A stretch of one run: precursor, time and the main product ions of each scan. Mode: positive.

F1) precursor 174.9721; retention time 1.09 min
| m/z | rel. int. |
|---|---|
| 97.9926 | 268 |
| 106.9979 | 484 |
| 107.9944 | 114 |
| 116.0039 | 999 |
| 116.9992 | 100 |
| 117.9991 | 143 |
| 125.0124 | 127 |
| 135.9456 | 125 |
| 136.9267 | 109 |
| 136.9989 | 519 |
| 138.0001 | 210 |
| 138.9499 | 140 |
| 146.0056 | 734 |
| 147.0066 | 100 |
| 156.9650 | 201 |
| 157.9583 | 107 |
| 158.9683 | 216 |
| 174.9697 | 363 |

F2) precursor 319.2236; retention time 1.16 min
| m/z | rel. int. |
|---|---|
| 127.1243 | 55 |
| 162.9731 | 999 |
| 163.9785 | 51 |
| 164.9698 | 51 |
| 164.9918 | 50 |
| 180.9834 | 514 |
| 182.9787 | 87 |
| 192.9774 | 91 |
| 199.0010 | 63 |
| 199.9956 | 53 |
| 205.0125 | 62 |
| 210.9829 | 57 |
| 237.9331 | 56 |
| 239.9636 | 52 |
| 240.9865 | 548 |
| 241.9905 | 119 |
| 258.9961 | 69 |
| 279.9375 | 56 |

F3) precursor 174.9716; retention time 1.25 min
| m/z | rel. int. |
|---|---|
| 97.9946 | 472 |
| 98.9915 | 67 |
| 99.9885 | 72 |
| 106.9647 | 45 |
| 106.9990 | 655 |
| 107.9979 | 125 |
| 116.0048 | 999 |
| 117.0023 | 140 |
| 125.0097 | 166 |
| 134.9780 | 84 |
| 137.0013 | 484 |
| 137.9991 | 72 |
| 146.0068 | 771 |
| 147.0043 | 67 |
| 152.9903 | 63 |
| 156.9617 | 191 |
| 158.9635 | 42 |
| 174.9746 | 76 |

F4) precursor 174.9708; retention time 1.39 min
| m/z | rel. int. |
|---|---|
| 97.9940 | 257 |
| 106.1204 | 47 |
| 106.9992 | 555 |
| 107.9998 | 130 |
| 116.0040 | 999 |
| 117.0046 | 100 |
| 119.0677 | 51 |
| 123.9911 | 56 |
| 125.0096 | 52 |
| 134.9823 | 53 |
| 135.9412 | 48 |
| 137.0005 | 474 |
| 137.9948 | 81 |
| 146.0061 | 794 |
| 146.0476 | 50 |
| 156.9609 | 196 |
| 158.0107 | 55 |
| 174.9729 | 195 |

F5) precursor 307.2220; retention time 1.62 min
| m/z | rel. int. |
|---|---|
| 59.9971 | 73 |
| 101.0017 | 76 |
| 137.1320 | 68 |
| 147.1224 | 86 |
| 149.1305 | 83 |
| 162.9710 | 86 |
| 214.9976 | 69 |
| 219.2030 | 68 |
| 230.9679 | 98 |
| 231.9603 | 68 |
| 243.2124 | 74 |
| 245.0285 | 68 |
| 245.1189 | 84 |
| 264.8648 | 69 |
| 266.0679 | 69 |
| 286.1192 | 86 |
| 305.1671 | 79 |
| 307.2242 | 999 |

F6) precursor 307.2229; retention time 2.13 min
| m/z | rel. int. |
|---|---|
| 123.0817 | 86 |
| 149.1306 | 97 |
| 151.1031 | 93 |
| 152.9404 | 80 |
| 191.1350 | 84 |
| 212.9158 | 89 |
| 221.0364 | 88 |
| 228.0029 | 82 |
| 230.9611 | 181 |
| 235.1751 | 99 |
| 238.9321 | 95 |
| 248.0376 | 82 |
| 248.9726 | 80 |
| 259.2006 | 89 |
| 263.9098 | 95 |
| 285.9034 | 99 |
| 305.2523 | 88 |
| 307.2237 | 999 |

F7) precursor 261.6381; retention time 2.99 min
| m/z | rel. int. |
|---|---|
| 160.0112 | 67 |
| 162.9730 | 95 |
| 178.9499 | 77 |
| 180.9577 | 61 |
| 180.9872 | 59 |
| 181.1211 | 61 |
| 183.1345 | 999 |
| 184.1374 | 230 |
| 185.0284 | 77 |
| 185.9801 | 85 |
| 213.1070 | 77 |
| 218.9694 | 59 |
| 219.1255 | 64 |
| 220.9915 | 64 |
| 221.9987 | 63 |
| 226.9217 | 64 |
| 244.9715 | 66 |
| 260.1140 | 63 |

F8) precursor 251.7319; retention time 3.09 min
| m/z | rel. int. |
|---|---|
| 159.1260 | 86 |
| 162.9772 | 86 |
| 180.9871 | 86 |
| 194.0263 | 93 |
| 197.1661 | 88 |
| 199.9229 | 94 |
| 205.0804 | 77 |
| 209.1507 | 68 |
| 212.1288 | 91 |
| 213.1214 | 77 |
| 215.8614 | 72 |
| 230.9298 | 72 |
| 233.0518 | 105 |
| 235.0554 | 74 |
| 249.1038 | 68 |
| 250.1447 | 77 |
| 250.1818 | 116 |
| 251.7314 | 999 |

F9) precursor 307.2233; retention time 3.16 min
| m/z | rel. int. |
|---|---|
| 99.9848 | 68 |
| 111.1149 | 81 |
| 119.0046 | 70 |
| 143.9958 | 65 |
| 152.9482 | 123 |
| 155.9514 | 73 |
| 170.9530 | 138 |
| 214.9950 | 65 |
| 215.9790 | 106 |
| 221.2170 | 88 |
| 229.9696 | 103 |
| 230.9565 | 135 |
| 260.1018 | 85 |
| 300.9166 | 75 |
| 305.2074 | 165 |
| 305.2409 | 68 |
| 305.2652 | 96 |
| 307.2249 | 999 |

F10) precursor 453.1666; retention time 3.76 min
| m/z | rel. int. |
|---|---|
| 107.9632 | 40 |
| 249.1829 | 48 |
| 281.8189 | 41 |
| 300.8405 | 53 |
| 305.1752 | 39 |
| 338.8797 | 44 |
| 358.0305 | 52 |
| 364.9745 | 47 |
| 366.8629 | 40 |
| 390.9501 | 58 |
| 391.4068 | 48 |
| 394.8479 | 42 |
| 451.2276 | 43 |
| 453.1665 | 999 |

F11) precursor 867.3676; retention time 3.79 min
| m/z | rel. int. |
|---|---|
| 132.9915 | 23 |
| 437.1978 | 37 |
| 453.1680 | 999 |
| 453.2341 | 37 |
| 454.1705 | 427 |
| 454.2364 | 23 |
| 455.1670 | 103 |
| 456.1732 | 26 |
| 546.1841 | 23 |
| 563.7430 | 30 |
| 601.9822 | 21 |
| 688.0647 | 28 |
| 769.6927 | 23 |
| 785.7115 | 24 |
| 789.1295 | 27 |
| 803.1693 | 31 |
| 811.2783 | 23 |
| 824.7810 | 23 |

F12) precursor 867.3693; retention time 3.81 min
| m/z | rel. int. |
|---|---|
| 437.1895 | 18 |
| 452.0615 | 18 |
| 453.1031 | 18 |
| 453.1675 | 999 |
| 453.6724 | 14 |
| 454.1735 | 202 |
| 455.1698 | 183 |
| 456.0694 | 14 |
| 456.1675 | 26 |
| 456.6640 | 13 |
| 457.1772 | 23 |
| 511.8148 | 14 |
| 538.7722 | 14 |
| 688.7180 | 16 |
| 689.7631 | 18 |
| 740.1590 | 17 |
| 806.6710 | 14 |
| 823.0792 | 14 |

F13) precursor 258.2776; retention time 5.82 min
| m/z | rel. int. |
|---|---|
| 98.1068 | 81 |
| 123.1146 | 66 |
| 137.0942 | 72 |
| 149.1325 | 94 |
| 151.1077 | 82 |
| 165.1604 | 76 |
| 181.9764 | 87 |
| 188.9874 | 66 |
| 189.0326 | 69 |
| 189.1551 | 74 |
| 204.9210 | 84 |
| 207.1924 | 76 |
| 220.0960 | 77 |
| 220.8496 | 81 |
| 236.9479 | 74 |
| 256.1387 | 71 |
| 256.2972 | 161 |
| 258.2786 | 999 |

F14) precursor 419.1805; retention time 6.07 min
| m/z | rel. int. |
|---|---|
| 131.0337 | 82 |
| 135.0048 | 90 |
| 217.7635 | 81 |
| 238.8915 | 93 |
| 241.8414 | 88 |
| 263.1401 | 102 |
| 268.8630 | 82 |
| 273.8432 | 75 |
| 283.8266 | 79 |
| 307.2250 | 75 |
| 308.8603 | 75 |
| 311.8723 | 82 |
| 314.8815 | 75 |
| 331.2103 | 82 |
| 339.1025 | 77 |
| 359.4094 | 82 |
| 392.3240 | 118 |
| 419.1798 | 999 |

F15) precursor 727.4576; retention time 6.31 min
| m/z | rel. int. |
|---|---|
| 156.0733 | 53 |
| 211.0468 | 51 |
| 233.0739 | 49 |
| 243.9453 | 55 |
| 257.1380 | 57 |
| 328.2153 | 57 |
| 394.8325 | 59 |
| 447.1910 | 75 |
| 461.1456 | 56 |
| 479.7902 | 53 |
| 530.8184 | 53 |
| 542.7894 | 47 |
| 639.3860 | 48 |
| 658.2552 | 56 |
| 681.3622 | 51 |
| 727.4609 | 999 |

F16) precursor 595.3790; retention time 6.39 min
| m/z | rel. int. |
|---|---|
| 141.0869 | 20 |
| 156.0776 | 21 |
| 199.0993 | 22 |
| 226.9427 | 26 |
| 227.1287 | 28 |
| 287.1425 | 23 |
| 307.2255 | 39 |
| 381.1302 | 18 |
| 441.8353 | 20 |
| 448.8370 | 19 |
| 457.1482 | 23 |
| 458.2255 | 28 |
| 506.8272 | 21 |
| 512.8493 | 20 |
| 514.5681 | 24 |
| 532.8917 | 20 |
| 578.6876 | 19 |
| 595.3804 | 999 |

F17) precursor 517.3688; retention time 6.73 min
| m/z | rel. int. |
|---|---|
| 135.0514 | 92 |
| 226.9529 | 152 |
| 235.9449 | 69 |
| 247.1638 | 71 |
| 303.1372 | 85 |
| 331.8308 | 67 |
| 360.9023 | 81 |
| 386.8134 | 66 |
| 397.9906 | 73 |
| 423.1940 | 85 |
| 436.9882 | 78 |
| 456.8045 | 73 |
| 470.8164 | 93 |
| 477.1993 | 83 |
| 481.3082 | 76 |
| 500.0849 | 69 |
| 503.8932 | 73 |
| 517.3694 | 999 |

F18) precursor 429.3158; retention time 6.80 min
| m/z | rel. int. |
|---|---|
| 158.9610 | 100 |
| 194.1240 | 71 |
| 226.9515 | 156 |
| 249.1519 | 63 |
| 288.9242 | 60 |
| 319.1063 | 60 |
| 343.0109 | 56 |
| 348.0499 | 85 |
| 352.4154 | 54 |
| 353.1331 | 62 |
| 354.8782 | 74 |
| 362.9208 | 54 |
| 388.4636 | 59 |
| 413.2023 | 68 |
| 426.2339 | 66 |
| 427.2659 | 93 |
| 427.3111 | 60 |
| 429.3188 | 999 |

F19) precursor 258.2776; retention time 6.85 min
| m/z | rel. int. |
|---|---|
| 109.1079 | 66 |
| 123.1118 | 69 |
| 163.1436 | 77 |
| 177.0941 | 72 |
| 178.9877 | 80 |
| 186.1815 | 82 |
| 188.1038 | 69 |
| 188.9812 | 65 |
| 189.0522 | 65 |
| 189.1682 | 62 |
| 201.1044 | 77 |
| 207.1825 | 65 |
| 216.9278 | 75 |
| 226.9103 | 70 |
| 236.9495 | 75 |
| 256.2546 | 63 |
| 256.3033 | 118 |
| 258.2800 | 999 |

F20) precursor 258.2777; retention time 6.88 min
| m/z | rel. int. |
|---|---|
| 112.1222 | 82 |
| 122.0373 | 75 |
| 133.1014 | 90 |
| 183.1819 | 69 |
| 189.1637 | 90 |
| 195.1374 | 78 |
| 197.0242 | 68 |
| 202.1350 | 74 |
| 203.1020 | 94 |
| 212.9245 | 95 |
| 215.1988 | 84 |
| 215.2221 | 69 |
| 217.9374 | 102 |
| 221.9251 | 64 |
| 234.9446 | 117 |
| 240.1334 | 88 |
| 256.2643 | 179 |
| 258.2790 | 999 |

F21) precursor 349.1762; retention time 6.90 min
| m/z | rel. int. |
|---|---|
| 99.9907 | 54 |
| 140.9572 | 66 |
| 151.1153 | 42 |
| 231.8993 | 50 |
| 235.1293 | 42 |
| 243.8643 | 47 |
| 251.9144 | 45 |
| 266.9350 | 45 |
| 270.3147 | 271 |
| 271.3312 | 62 |
| 272.3275 | 44 |
| 306.9018 | 66 |
| 315.1151 | 50 |
| 329.0016 | 51 |
| 339.8771 | 51 |
| 347.1726 | 56 |
| 347.2591 | 68 |
| 349.1786 | 999 |

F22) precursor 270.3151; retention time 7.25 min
| m/z | rel. int. |
|---|---|
| 128.8943 | 64 |
| 149.1328 | 76 |
| 177.0915 | 81 |
| 188.0083 | 62 |
| 222.8512 | 66 |
| 223.1989 | 67 |
| 223.8506 | 62 |
| 224.9090 | 122 |
| 226.0148 | 80 |
| 226.8654 | 69 |
| 230.2444 | 78 |
| 241.8452 | 69 |
| 244.0167 | 74 |
| 246.8730 | 66 |
| 248.1192 | 76 |
| 251.1849 | 67 |
| 270.3150 | 999 |

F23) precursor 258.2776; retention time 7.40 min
| m/z | rel. int. |
|---|---|
| 109.0994 | 69 |
| 111.0812 | 76 |
| 119.0847 | 68 |
| 133.0487 | 68 |
| 133.0693 | 66 |
| 145.0987 | 69 |
| 159.1163 | 82 |
| 164.9354 | 73 |
| 167.1667 | 65 |
| 175.1102 | 62 |
| 201.1803 | 75 |
| 207.1734 | 81 |
| 218.9725 | 68 |
| 234.9384 | 119 |
| 236.9484 | 85 |
| 245.1088 | 85 |
| 256.2627 | 154 |
| 258.2786 | 999 |

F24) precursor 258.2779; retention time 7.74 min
| m/z | rel. int. |
|---|---|
| 134.0607 | 60 |
| 135.1159 | 37 |
| 137.1455 | 43 |
| 153.9147 | 52 |
| 160.0264 | 54 |
| 169.1075 | 38 |
| 176.1600 | 50 |
| 197.9048 | 52 |
| 207.1867 | 41 |
| 214.1078 | 46 |
| 217.0329 | 41 |
| 219.1109 | 44 |
| 228.0566 | 46 |
| 235.9503 | 48 |
| 242.1326 | 49 |
| 256.2612 | 999 |
| 256.3115 | 39 |
| 258.2785 | 655 |

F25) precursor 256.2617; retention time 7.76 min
| m/z | rel. int. |
|---|---|
| 102.0926 | 18 |
| 109.1058 | 15 |
| 114.0969 | 13 |
| 116.1127 | 11 |
| 120.9424 | 13 |
| 138.0912 | 13 |
| 141.0894 | 10 |
| 141.1627 | 10 |
| 172.1678 | 11 |
| 186.1784 | 11 |
| 186.9478 | 14 |
| 190.1646 | 10 |
| 214.9328 | 14 |
| 219.1813 | 12 |
| 223.1688 | 12 |
| 235.9537 | 14 |
| 241.2725 | 13 |
| 256.2627 | 999 |

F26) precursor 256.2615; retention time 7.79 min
| m/z | rel. int. |
|---|---|
| 77.0212 | 19 |
| 119.0857 | 23 |
| 121.1024 | 26 |
| 123.0795 | 20 |
| 123.1104 | 19 |
| 124.1149 | 19 |
| 130.9998 | 21 |
| 178.9867 | 34 |
| 187.0351 | 20 |
| 195.0984 | 22 |
| 195.1540 | 24 |
| 213.9171 | 27 |
| 215.0294 | 19 |
| 224.7775 | 26 |
| 232.0569 | 23 |
| 254.1240 | 30 |
| 254.1496 | 21 |
| 256.2629 | 999 |

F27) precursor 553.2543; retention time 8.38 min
| m/z | rel. int. |
|---|---|
| 158.9692 | 57 |
| 232.1445 | 86 |
| 281.9055 | 63 |
| 288.9208 | 71 |
| 308.1125 | 56 |
| 369.8268 | 54 |
| 415.0482 | 52 |
| 420.2342 | 51 |
| 440.1638 | 51 |
| 459.3641 | 54 |
| 462.8345 | 54 |
| 518.3044 | 59 |
| 519.8508 | 49 |
| 529.3418 | 49 |
| 534.2943 | 57 |
| 551.3245 | 66 |
| 551.3654 | 64 |
| 553.2540 | 999 |

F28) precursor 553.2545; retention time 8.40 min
| m/z | rel. int. |
|---|---|
| 177.1127 | 26 |
| 182.8938 | 38 |
| 226.9490 | 28 |
| 231.1937 | 33 |
| 245.0780 | 29 |
| 285.1207 | 26 |
| 338.8396 | 33 |
| 350.8906 | 31 |
| 357.1613 | 26 |
| 420.1988 | 32 |
| 487.8593 | 29 |
| 508.2589 | 30 |
| 518.5591 | 27 |
| 518.8220 | 33 |
| 546.7751 | 26 |
| 547.7529 | 28 |
| 548.7782 | 38 |
| 553.2567 | 999 |

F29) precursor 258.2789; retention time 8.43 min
| m/z | rel. int. |
|---|---|
| 69.9028 | 93 |
| 126.1008 | 71 |
| 150.1407 | 91 |
| 160.1450 | 75 |
| 178.9867 | 116 |
| 182.1676 | 93 |
| 189.1534 | 58 |
| 197.0157 | 60 |
| 197.0828 | 63 |
| 208.9008 | 71 |
| 234.9523 | 68 |
| 236.9487 | 71 |
| 238.2464 | 63 |
| 239.0089 | 74 |
| 245.1216 | 85 |
| 246.9541 | 75 |
| 256.2651 | 80 |
| 258.2780 | 999 |

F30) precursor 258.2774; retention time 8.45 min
| m/z | rel. int. |
|---|---|
| 159.0862 | 55 |
| 180.9836 | 124 |
| 181.0141 | 58 |
| 182.1003 | 61 |
| 189.9286 | 76 |
| 190.9819 | 64 |
| 201.1464 | 57 |
| 203.1386 | 79 |
| 206.0624 | 68 |
| 207.0206 | 86 |
| 225.1266 | 82 |
| 232.9337 | 55 |
| 234.9398 | 57 |
| 236.9454 | 100 |
| 256.1696 | 82 |
| 256.2638 | 117 |
| 256.3024 | 64 |
| 258.2790 | 999 |

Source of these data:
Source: Cyanobacteria
MS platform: maXis
Preparation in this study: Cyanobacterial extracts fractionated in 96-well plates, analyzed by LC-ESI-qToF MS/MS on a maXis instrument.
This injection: method: LC-ESI-qToF MS/MS, maXis
Dataset: Cyanobacteria
MassIVE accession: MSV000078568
